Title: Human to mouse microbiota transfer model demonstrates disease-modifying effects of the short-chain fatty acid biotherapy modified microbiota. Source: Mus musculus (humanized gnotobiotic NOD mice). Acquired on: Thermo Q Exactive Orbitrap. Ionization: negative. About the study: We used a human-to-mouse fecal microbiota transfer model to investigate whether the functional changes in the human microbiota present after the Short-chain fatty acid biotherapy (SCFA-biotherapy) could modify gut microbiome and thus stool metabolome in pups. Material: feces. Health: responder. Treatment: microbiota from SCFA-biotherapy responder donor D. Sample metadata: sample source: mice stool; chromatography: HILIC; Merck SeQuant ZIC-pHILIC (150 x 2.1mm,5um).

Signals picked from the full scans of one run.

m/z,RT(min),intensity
434.129,10.53,4.0e5
253.102,10.53,3.1e5
202.040,10.54,2.7e6
414.107,10.54,1.8e6
286.055,10.54,1.4e6
255.099,10.54,1.2e6
264.046,10.54,9.7e5
355.081,10.54,8.9e5
87.009,10.54,7.9e5
245.078,10.54,5.2e5
341.182,10.54,4.7e5
363.141,10.54,4.6e5
202.046,10.56,2.5e6
184.061,10.56,1.9e6
396.188,10.56,1.5e6
428.087,10.56,9.7e5
103.040,10.56,7.3e5
108.045,10.56,5.2e5
516.229,10.56,4.4e5
280.084,10.56,3.7e5
777.266,10.57,1.9e6
537.125,10.57,1.2e6
181.572,10.57,1.1e6
265.068,10.57,8.2e5
211.062,10.57,6.0e5
388.124,10.57,4.9e5
158.082,10.57,4.8e5
126.056,10.57,4.4e5
321.081,10.57,4.1e5
252.099,10.59,2.8e6
427.132,10.59,2.0e6
201.051,10.59,1.7e6
127.040,10.59,1.7e6
242.113,10.59,1.6e6
342.131,10.59,1.1e6
268.044,10.59,8.5e5
121.058,10.59,8.4e5
315.120,10.59,5.3e5
344.147,10.59,4.5e5
170.046,10.59,4.2e5
150.056,10.59,4.0e5
240.088,10.59,3.9e5
347.185,10.59,3.3e5
130.051,10.59,3.1e5
490.155,10.60,5.9e5
429.114,10.60,5.4e5
274.105,10.60,4.4e5
284.126,10.60,4.2e5
233.010,10.60,4.1e5
441.102,10.60,4.0e5
342.167,10.60,3.9e5
204.051,10.62,2.7e6
114.019,10.62,1.8e6
149.045,10.62,1.7e6
339.072,10.62,9.7e5
444.186,10.62,7.8e5
387.140,10.62,6.3e5
294.098,10.62,5.6e5
342.149,10.62,5.5e5
258.030,10.62,4.5e5
267.051,10.62,3.8e5
202.108,10.63,2.5e6
139.051,10.63,1.7e6
778.269,10.63,7.8e5
268.059,10.63,6.7e5
329.135,10.63,6.2e5
307.103,10.63,5.8e5
180.052,10.63,5.2e5
244.127,10.63,5.1e5
213.077,10.63,4.7e5
112.040,10.63,4.5e5
333.028,10.63,4.4e5
248.017,10.63,4.3e5
340.099,10.63,3.7e5
391.125,10.63,3.4e5
185.057,10.65,1.9e6
187.072,10.65,1.6e6
370.060,10.65,1.3e6
162.077,10.65,1.3e6
199.098,10.65,8.8e5
325.103,10.65,8.7e5
138.020,10.65,4.5e5
345.080,10.66,1.3e6
221.012,10.66,8.5e5
214.082,10.66,6.0e5
301.105,10.66,5.9e5
199.072,10.66,4.8e5
125.900,10.66,4.8e5
163.075,10.66,4.7e5
596.134,10.66,4.5e5
190.051,10.66,3.8e5
266.102,10.66,3.4e5
341.147,10.68,2.4e6
173.093,10.68,6.1e5
239.067,10.70,6.6e5
470.152,10.70,6.3e5
368.098,10.70,6.1e5
418.081,10.70,5.8e5
219.175,10.70,4.7e5
443.177,10.70,4.6e5
